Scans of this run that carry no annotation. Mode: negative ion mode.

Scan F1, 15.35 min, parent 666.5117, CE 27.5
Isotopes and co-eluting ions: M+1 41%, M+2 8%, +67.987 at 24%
78.924 12
78.959 24
91.978 35
152.997 50
169.890 13
241.218 100
247.217 14
288.293 29
377.209 29

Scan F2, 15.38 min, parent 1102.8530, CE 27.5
84.108 47
91.974 68
145.847 40
221.156 87
236.106 100
331.849 46
336.193 50
620.211 49

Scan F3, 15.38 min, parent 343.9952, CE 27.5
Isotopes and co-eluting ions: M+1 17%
65.926 30
91.973 100
91.979 74
136.135 34
194.239 45
254.060 37
256.016 45
257.892 41
300.007 82
343.996 89

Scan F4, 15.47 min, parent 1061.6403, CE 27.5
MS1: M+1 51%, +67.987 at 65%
91.974 24
112.987 100
180.975 5
218.086 4
251.120 5
360.681 5
514.168 6

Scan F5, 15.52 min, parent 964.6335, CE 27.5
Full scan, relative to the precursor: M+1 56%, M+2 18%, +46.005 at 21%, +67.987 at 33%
91.975 100
112.987 48
122.152 17
254.719 15
303.814 17
481.676 16
788.523 20
893.352 17

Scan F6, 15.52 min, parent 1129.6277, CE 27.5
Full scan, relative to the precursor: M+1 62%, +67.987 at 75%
91.977 40
112.987 100
180.974 14
187.798 7
248.960 18
290.264 7
571.536 9
699.661 9
703.517 8

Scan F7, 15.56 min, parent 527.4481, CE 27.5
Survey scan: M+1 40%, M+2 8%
257.155 1
527.447 100

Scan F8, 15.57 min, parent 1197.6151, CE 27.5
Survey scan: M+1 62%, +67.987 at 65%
91.974 54
112.987 100
180.974 10
248.961 20
452.684 10
588.764 12
637.802 11
777.745 9
1092.498 12

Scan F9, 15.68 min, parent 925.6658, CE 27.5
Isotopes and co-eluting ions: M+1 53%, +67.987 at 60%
91.976 25
103.047 6
108.016 6
112.987 100
454.995 6
532.729 7
648.181 7
677.303 7
797.654 21

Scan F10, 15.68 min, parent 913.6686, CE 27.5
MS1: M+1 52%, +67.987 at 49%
70.917 10
91.973 41
102.098 12
112.987 100
161.963 10
186.024 11
200.947 11
213.771 10
244.284 11
254.823 11
280.119 10
305.941 11
362.317 23
785.660 27
844.943 11

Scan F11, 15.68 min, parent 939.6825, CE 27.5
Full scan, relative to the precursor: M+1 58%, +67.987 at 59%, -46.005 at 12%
68.027 9
73.030 9
91.974 28
112.987 100
230.158 11
340.829 13
359.695 12
460.361 11
577.689 12
623.047 11
811.667 13

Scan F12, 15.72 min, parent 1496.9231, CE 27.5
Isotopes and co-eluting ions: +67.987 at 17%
148.082 20
185.896 18
249.236 16
285.234 19
306.084 100
340.345 20
1496.906 89

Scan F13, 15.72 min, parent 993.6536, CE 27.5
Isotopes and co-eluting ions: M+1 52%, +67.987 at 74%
91.973 24
91.978 24
112.987 100
127.993 12
159.176 12
237.847 14
301.013 13
318.737 13
654.606 15
780.574 16
797.651 24

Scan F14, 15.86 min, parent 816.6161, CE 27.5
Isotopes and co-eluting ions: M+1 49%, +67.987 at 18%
61.962 4
91.978 13
281.249 100
816.623 6

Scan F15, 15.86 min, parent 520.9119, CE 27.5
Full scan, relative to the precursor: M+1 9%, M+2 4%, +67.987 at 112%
78.891 31
91.976 100
194.156 45
510.106 38

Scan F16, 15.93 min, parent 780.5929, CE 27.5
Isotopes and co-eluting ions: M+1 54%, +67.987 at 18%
91.972 7
91.978 11
211.019 4
305.249 100
313.387 3
358.117 3
393.390 4
492.346 11
723.329 4

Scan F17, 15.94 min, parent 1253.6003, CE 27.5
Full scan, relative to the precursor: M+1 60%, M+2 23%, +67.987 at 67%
91.972 7
91.977 21
102.901 5
109.943 5
112.987 100
130.154 6
179.078 6
180.974 22
215.753 6
248.961 36
301.244 7
599.224 7
754.084 7
904.068 8

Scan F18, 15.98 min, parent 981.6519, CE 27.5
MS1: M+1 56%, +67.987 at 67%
91.976 8
112.987 100
180.974 3
785.655 20

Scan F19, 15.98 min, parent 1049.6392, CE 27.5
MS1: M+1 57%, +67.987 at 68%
91.973 5
112.987 100
180.974 9
462.197 2
504.592 2
588.817 2
598.419 2
785.653 3
1018.402 2

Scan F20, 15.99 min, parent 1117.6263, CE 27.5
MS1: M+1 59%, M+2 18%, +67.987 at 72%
91.973 10
91.979 4
109.989 3
112.987 100
180.974 19
202.999 3
246.101 3
246.983 2
247.031 3
248.961 11
252.927 3
610.008 3
785.662 4
972.078 4

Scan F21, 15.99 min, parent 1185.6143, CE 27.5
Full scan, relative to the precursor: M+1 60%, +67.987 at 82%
91.975 20
112.987 100
180.974 17
216.063 4
248.960 25
269.809 4
316.948 6
801.332 5
817.676 6
1075.202 6

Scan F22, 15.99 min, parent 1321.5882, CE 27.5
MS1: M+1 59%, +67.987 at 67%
91.973 33
91.979 25
112.987 100
151.950 10
155.883 11
180.975 28
185.131 11
248.961 58
256.206 12
259.730 11
316.950 12
600.855 11
656.768 13
740.597 12
1037.813 14
1039.296 12
1078.239 12
1112.802 12

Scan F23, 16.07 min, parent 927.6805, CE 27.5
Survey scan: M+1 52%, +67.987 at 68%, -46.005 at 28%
91.976 65
94.087 26
127.003 100
183.872 27
508.482 28
656.947 31
809.529 28
884.026 33

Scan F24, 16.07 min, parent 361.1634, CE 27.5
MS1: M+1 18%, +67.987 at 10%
56.038 7
57.933 7
78.871 8
89.977 8
91.957 8
91.977 55
221.155 53
226.015 8
232.066 10
236.106 100
293.177 23

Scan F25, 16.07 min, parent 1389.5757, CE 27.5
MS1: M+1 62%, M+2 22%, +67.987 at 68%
112.987 100
163.180 17
177.868 19
180.974 21
248.960 69
316.946 23
414.902 20
619.782 20
625.304 24
641.383 20
1077.137 21
1101.928 21

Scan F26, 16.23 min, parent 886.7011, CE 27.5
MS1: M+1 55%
74.060 4
89.025 100
91.974 19
91.980 8
250.921 5
290.943 5
434.317 5
534.354 5
779.921 7

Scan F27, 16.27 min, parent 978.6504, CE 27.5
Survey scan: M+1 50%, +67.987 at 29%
91.972 41
91.978 58
112.987 100
113.117 17
281.190 19
381.160 21
448.106 20

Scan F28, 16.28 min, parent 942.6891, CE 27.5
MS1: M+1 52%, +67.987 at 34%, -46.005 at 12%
82.029 8
87.103 9
91.974 42
112.987 100
305.084 10
857.777 12

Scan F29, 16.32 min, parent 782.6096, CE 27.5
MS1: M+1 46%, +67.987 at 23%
55.040 3
91.974 11
113.013 3
158.088 4
180.141 4
281.250 11
305.249 100
335.295 7
494.361 10

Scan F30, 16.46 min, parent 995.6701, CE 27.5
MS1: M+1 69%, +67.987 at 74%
91.976 59
112.987 100
185.873 11
221.142 10
239.097 12
305.773 13
311.376 11
799.671 24
928.775 12

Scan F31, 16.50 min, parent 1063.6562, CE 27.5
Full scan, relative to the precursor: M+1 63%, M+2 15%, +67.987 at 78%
73.878 11
86.081 12
91.976 75
112.987 100
186.157 16
538.820 16
721.426 15
794.042 16

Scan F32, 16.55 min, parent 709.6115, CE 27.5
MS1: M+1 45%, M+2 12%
61.988 100
65.035 4
86.928 4
91.976 24
211.823 5
241.141 5
330.901 5
437.892 6

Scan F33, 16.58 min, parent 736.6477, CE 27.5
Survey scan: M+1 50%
89.025 100
91.978 41
185.191 11
301.299 11

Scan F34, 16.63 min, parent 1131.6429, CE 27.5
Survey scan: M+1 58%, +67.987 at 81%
91.972 10
91.978 22
112.987 100
163.204 5
180.974 22
235.868 6
248.961 16

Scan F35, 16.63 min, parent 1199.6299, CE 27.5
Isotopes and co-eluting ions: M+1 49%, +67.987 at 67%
91.976 43
112.987 100
180.974 14
241.104 7
248.961 23
400.268 7
894.882 7
905.225 7
1187.247 9

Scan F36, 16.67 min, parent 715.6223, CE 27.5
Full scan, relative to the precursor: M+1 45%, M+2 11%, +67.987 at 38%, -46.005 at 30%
61.988 85
91.976 100
130.018 22
157.968 24
167.088 22
191.207 24
236.775 21

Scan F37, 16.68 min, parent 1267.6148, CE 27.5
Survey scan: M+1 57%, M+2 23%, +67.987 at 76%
91.972 6
91.977 19
112.987 100
180.973 26
240.955 5
248.961 41

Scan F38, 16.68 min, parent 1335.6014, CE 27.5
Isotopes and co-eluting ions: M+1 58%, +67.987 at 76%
111.005 11
112.987 100
174.795 11
180.974 26
203.848 10
248.960 52
434.312 14
922.094 13
1136.269 12
1201.348 14

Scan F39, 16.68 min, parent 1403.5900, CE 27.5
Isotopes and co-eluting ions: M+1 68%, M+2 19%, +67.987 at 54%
96.999 13
112.987 100
123.023 21
180.973 28
248.961 86
316.947 21
387.052 18
638.018 17
754.303 19

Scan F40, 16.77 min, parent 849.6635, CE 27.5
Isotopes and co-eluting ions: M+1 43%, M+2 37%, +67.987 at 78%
78.959 13
91.974 32
97.877 7
168.043 37
238.991 8
506.938 10
687.598 8
799.672 100
808.585 8
809.399 10

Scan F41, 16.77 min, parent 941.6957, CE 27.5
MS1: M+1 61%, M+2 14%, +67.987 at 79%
82.102 11
91.974 57
112.987 13
127.003 100
238.073 12
404.213 14
516.416 13
799.668 25
828.597 15
927.509 13

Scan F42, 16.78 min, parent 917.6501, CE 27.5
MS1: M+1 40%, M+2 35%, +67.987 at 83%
91.973 60
102.958 100
202.811 13
336.336 16
750.499 17
799.679 25
914.573 17

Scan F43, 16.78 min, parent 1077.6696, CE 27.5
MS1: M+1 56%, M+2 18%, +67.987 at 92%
86.965 15
91.977 78
112.987 100
127.003 62
294.072 17
401.146 17
499.056 16

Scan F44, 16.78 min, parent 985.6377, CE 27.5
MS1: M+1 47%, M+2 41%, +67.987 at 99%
88.059 14
91.976 84
102.958 100
149.170 16
363.327 17
799.672 34

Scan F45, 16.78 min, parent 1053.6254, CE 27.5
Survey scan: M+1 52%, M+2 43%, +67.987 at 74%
91.971 30
91.978 62
102.958 100
112.988 29
238.890 14
301.091 15
399.234 19
438.259 16
791.035 18
844.337 23

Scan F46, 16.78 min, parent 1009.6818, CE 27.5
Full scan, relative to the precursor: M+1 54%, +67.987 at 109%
91.976 100
112.987 84
127.003 40
129.881 16
152.036 16
235.766 18
248.957 16
350.756 19
582.633 19
586.545 18
799.665 26

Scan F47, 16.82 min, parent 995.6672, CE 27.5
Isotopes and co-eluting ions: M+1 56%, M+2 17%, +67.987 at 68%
91.973 8
91.980 3
112.987 100
168.044 2
180.974 4
799.671 18

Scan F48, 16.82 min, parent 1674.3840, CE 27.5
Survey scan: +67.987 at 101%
125.222 5
135.355 6
168.044 12
178.253 6
240.497 7
244.567 9
455.110 9
799.668 100
800.672 80
1303.234 12

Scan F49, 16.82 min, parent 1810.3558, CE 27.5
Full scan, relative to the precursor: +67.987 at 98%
124.999 15
127.478 14
134.942 18
135.464 13
217.820 21
261.879 19
340.901 25
367.393 25
799.672 100

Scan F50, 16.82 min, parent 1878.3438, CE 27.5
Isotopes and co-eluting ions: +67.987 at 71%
145.010 40
153.887 36
180.973 58
223.247 45
248.961 43
338.550 49
408.634 51
571.871 56
702.897 63
799.670 100
1740.995 73
1835.544 78

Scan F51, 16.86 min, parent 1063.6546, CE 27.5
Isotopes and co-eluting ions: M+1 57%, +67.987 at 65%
87.023 2
91.978 7
112.987 100
180.975 7
235.103 2
480.153 3
799.672 2

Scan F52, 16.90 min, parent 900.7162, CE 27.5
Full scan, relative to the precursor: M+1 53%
89.025 100
91.974 14
182.205 3
196.850 3
270.812 3
463.207 4

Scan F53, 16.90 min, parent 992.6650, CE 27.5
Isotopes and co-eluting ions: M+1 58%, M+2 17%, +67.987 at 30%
88.911 7
91.972 25
91.978 19
102.863 9
112.987 100
623.400 10
747.744 9

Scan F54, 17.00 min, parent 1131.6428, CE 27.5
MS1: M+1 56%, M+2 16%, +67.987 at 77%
91.972 17
91.978 18
112.987 100
180.975 19
248.961 11
429.326 8
548.279 9

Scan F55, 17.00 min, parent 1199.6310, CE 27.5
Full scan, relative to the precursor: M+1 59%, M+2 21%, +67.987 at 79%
91.972 20
91.978 24
112.987 100
180.974 19
248.962 19
593.191 11
676.127 13
882.236 13

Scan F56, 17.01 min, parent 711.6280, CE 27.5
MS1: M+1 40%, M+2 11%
61.988 100
91.883 19
91.972 35
91.978 48
166.066 20
250.135 22
438.090 29
707.580 24

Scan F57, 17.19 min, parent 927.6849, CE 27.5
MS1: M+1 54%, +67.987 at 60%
91.972 20
91.979 29
112.987 100
229.830 9
232.248 10
258.263 11
799.677 22

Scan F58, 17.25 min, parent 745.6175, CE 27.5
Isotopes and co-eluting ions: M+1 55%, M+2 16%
82.850 5
91.978 1
745.615 100

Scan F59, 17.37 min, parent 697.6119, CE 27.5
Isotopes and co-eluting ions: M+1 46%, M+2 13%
52.897 8
61.988 100
91.977 37
106.969 9
234.071 9
277.927 10
316.258 9

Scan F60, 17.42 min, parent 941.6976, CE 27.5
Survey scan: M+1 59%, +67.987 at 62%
91.977 50
112.987 100
421.296 15
616.288 13
885.974 15

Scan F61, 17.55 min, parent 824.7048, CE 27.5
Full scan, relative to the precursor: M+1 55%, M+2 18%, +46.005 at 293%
59.014 64
71.014 34
89.025 65
89.869 28
91.975 100
101.025 40
113.026 36
125.942 28
416.737 29
458.919 31
683.769 34

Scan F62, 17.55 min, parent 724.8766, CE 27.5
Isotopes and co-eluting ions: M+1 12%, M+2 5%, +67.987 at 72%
78.056 24
79.899 22
85.010 22
91.976 100
112.987 28
236.737 25
248.963 33
257.721 23
322.916 28
356.330 25
697.157 28

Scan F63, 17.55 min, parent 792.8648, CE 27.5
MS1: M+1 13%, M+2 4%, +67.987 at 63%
60.939 48
73.103 48
91.974 80
248.960 100
441.714 56

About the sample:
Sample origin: Mus musculus
Mass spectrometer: Thermo Q Exactive Orbitrap
Sample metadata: material: blood plasma; treatment: dimethyl fumarate; medium: linoleic acid-enriched diet; diet: LA; sample source: Plasma
Project: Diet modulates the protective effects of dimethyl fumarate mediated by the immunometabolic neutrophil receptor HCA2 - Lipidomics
